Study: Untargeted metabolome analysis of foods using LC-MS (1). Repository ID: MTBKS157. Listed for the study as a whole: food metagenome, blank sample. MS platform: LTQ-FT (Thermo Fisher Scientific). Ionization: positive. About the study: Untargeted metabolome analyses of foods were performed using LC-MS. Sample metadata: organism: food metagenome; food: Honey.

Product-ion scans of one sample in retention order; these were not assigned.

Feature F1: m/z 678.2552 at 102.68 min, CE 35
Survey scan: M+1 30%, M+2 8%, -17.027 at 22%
strong (>30%): 661.0703
medium (5-30%): 589.2093
weak (<5%): 473.3402 588.5673 621.4056

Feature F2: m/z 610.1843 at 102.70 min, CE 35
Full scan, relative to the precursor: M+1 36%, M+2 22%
strong (>30%): 355.0449 356.0897
medium (5-30%): 267.0905 268.0315 281.1340 282.1195 592.7034
weak (<5%): 221.1176 250.9235 371.0251 415.0599 489.0158 490.0146 593.7490

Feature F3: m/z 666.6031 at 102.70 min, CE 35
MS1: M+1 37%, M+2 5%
strong (>30%): 649.6535
medium (5-30%): 273.3391 389.1899 417.2305 445.5071 544.2631 551.6373 596.6353 598.8251 607.3068 608.3140 621.5491 631.5697 648.6359

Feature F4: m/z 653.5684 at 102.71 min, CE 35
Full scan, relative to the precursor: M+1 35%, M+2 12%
strong (>30%): 383.2538 635.6334
medium (5-30%): 219.1892 265.3173 369.1545 373.1121 389.3284 401.3708 406.9211 455.2578 566.5876 593.4846 599.7786 636.4310

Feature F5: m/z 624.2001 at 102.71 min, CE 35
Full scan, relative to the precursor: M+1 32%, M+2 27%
strong (>30%): 233.2418 373.3654 374.2150 451.1268 555.6567 607.7599 609.4316
medium (5-30%): 217.2492 229.2810 285.9828 331.2268 536.5024 589.7133 598.6591

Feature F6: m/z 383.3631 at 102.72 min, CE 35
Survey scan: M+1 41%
strong (>30%): 327.2996 336.9572 341.8504 352.3233
medium (5-30%): 181.2290 241.1316 243.2930 264.8589 293.0009 298.3455 323.2564 339.4074 340.0407 366.3798

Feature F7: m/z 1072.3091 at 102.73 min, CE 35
strong (>30%): 519.0859 607.6940 714.9367 727.9033 767.4905 774.5561 803.2770 810.6368 833.9811 911.7601 1003.2489 1054.9832
medium (5-30%): 974.7532 1023.9255

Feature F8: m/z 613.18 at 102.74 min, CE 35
strong (>30%): 355.1200 356.0484 357.0581
medium (5-30%): 221.0835 267.0378 268.1142 268.9894 281.1400 282.1595 358.1116 581.2380 594.7275 595.4423 597.1756

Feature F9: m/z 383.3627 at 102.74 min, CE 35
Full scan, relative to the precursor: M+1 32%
strong (>30%): 365.3655
medium (5-30%): 137.1089 184.0858 251.1330 267.3314 281.3253 323.2868 329.2479 337.1650 340.9706 341.8871 349.3364 352.4146 366.2726

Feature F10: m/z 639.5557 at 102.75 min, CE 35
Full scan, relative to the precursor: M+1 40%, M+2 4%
strong (>30%): 371.2050 388.3357 407.4100 408.2287 444.3272 591.4553 621.9473 622.6817 623.5530
medium (5-30%): 370.0964 387.1879 389.3752 470.5065 567.0781

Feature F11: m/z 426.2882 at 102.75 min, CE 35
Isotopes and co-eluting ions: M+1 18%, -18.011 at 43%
strong (>30%): 408.1358 409.2937
medium (5-30%): 183.1438 197.1667 212.2224 223.1539 288.8715 332.1951 357.2550 370.3864 376.3528 383.4486 384.3160 396.3130

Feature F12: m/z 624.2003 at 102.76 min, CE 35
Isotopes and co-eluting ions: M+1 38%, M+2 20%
strong (>30%): 280.8850 355.1651 605.5983
medium (5-30%): 255.1892 343.1996 360.4225 371.0589 463.3789 553.3336 567.8073 571.5320 574.6104 579.0876 606.7057

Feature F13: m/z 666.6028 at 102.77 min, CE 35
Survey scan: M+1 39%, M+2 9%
strong (>30%): 647.5875 648.7402
medium (5-30%): 396.9449 430.4450 458.2004 473.5492 501.4740 504.3571 517.1670 520.7984 551.5828 564.3041 612.6085 617.2255

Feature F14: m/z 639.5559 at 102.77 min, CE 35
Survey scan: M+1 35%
strong (>30%): 371.2974 389.2950 621.5674
medium (5-30%): 327.1958 356.1873 369.3056 429.9911 492.3694 537.4438 569.5347 572.4898 593.0181 594.9733 622.5464

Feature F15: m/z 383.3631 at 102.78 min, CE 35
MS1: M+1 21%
strong (>30%): 352.2714
medium (5-30%): 324.2100 337.0289 365.1962
weak (<5%): 122.9772 173.1890 269.2297 277.2907 313.0424 315.9290 340.3330 341.2467 342.2885 354.9279

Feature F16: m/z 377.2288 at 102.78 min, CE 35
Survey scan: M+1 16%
strong (>30%): 155.9998
weak (<5%): 133.0960 195.1571 252.0579 336.3040 341.1889

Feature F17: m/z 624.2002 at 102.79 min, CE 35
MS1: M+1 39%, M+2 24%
strong (>30%): 355.1675 605.4580 606.4770
medium (5-30%): 251.1734 255.2375 256.7560 379.3146 390.4122 445.2497 561.2699 563.9210 567.7971 574.2801 586.1045

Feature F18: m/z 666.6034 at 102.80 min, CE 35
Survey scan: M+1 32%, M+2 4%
strong (>30%): 647.6143 648.6403
medium (5-30%): 334.0258 488.4709 498.2504 539.4125 554.5144 575.1367 577.3097 595.7430 607.1172 617.5040 623.7342 635.3552

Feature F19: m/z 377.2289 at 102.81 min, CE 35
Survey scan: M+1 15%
strong (>30%): 156.0011
weak (<5%): 341.2654 358.9611

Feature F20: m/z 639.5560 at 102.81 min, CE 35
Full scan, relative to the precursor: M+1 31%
strong (>30%): 369.2988 389.2598 621.5061
medium (5-30%): 341.1400 371.3611 375.3517 387.2099 407.2685 431.5287 563.1671 570.3558 590.6154 611.6740 620.7878

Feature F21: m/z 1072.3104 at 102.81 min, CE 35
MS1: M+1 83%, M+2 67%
strong (>30%): 557.6951 732.8052 863.5740
medium (5-30%): 371.1767 389.0173 402.7534 483.3781 742.5436 747.5438 897.6953 924.3035 994.8286 1013.1860 1053.6945

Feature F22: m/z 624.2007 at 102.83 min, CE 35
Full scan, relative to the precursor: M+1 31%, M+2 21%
strong (>30%): 355.1275 587.4564 605.5419 606.2448
medium (5-30%): 266.8561 362.3389 385.3110 451.1992 463.0754 493.1439 521.7543 555.8637 567.2587 574.7925

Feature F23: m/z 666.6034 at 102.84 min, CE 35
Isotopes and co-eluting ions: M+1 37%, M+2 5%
strong (>30%): 648.2707 648.9542
medium (5-30%): 455.4269 468.4134 491.4554 494.4641 585.4688 595.7465 611.6108 612.9610 617.4656 630.0672 635.5604 649.6840

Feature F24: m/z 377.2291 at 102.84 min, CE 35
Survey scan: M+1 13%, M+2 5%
strong (>30%): 156.0322

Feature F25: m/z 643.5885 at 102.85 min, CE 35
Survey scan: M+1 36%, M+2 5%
strong (>30%): 612.3367 625.6592
medium (5-30%): 207.0530 265.0856 372.0433 430.2333 431.9460 434.1218 505.9874 508.3854 553.4905 573.2105 594.6273 627.2183

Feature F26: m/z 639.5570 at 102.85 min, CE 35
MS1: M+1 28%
strong (>30%): 369.2704 371.4113 389.4019 430.2601 621.3733
medium (5-30%): 338.2855 373.4385 406.9034 572.4207 581.4928 593.7335 601.6700 603.6323 622.1110

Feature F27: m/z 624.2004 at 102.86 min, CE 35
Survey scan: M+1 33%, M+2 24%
strong (>30%): 269.1973 355.1396 373.2147 422.6689 606.4516 607.4999
medium (5-30%): 356.1742 371.1835 461.7745 503.4756 534.6216 567.5651 591.2765 593.1400

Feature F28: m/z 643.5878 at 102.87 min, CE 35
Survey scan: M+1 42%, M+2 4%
strong (>30%): 576.3011 594.6210 625.3124 626.0767
medium (5-30%): 368.1280 372.2814 407.3730 434.2214 507.8140 550.4848 579.4296 612.4028 613.6047 627.6871

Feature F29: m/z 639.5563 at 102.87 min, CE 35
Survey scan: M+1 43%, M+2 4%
strong (>30%): 371.3040 387.3243 389.2858 390.3868 406.7829 591.4608 621.4977 622.6157 623.6038
medium (5-30%): 259.2273 301.2505 407.6504 608.4135 612.4618

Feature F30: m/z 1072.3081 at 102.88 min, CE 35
strong (>30%): 737.0823 758.6570 816.7075 1024.0680 1054.9113
medium (5-30%): 1005.2942
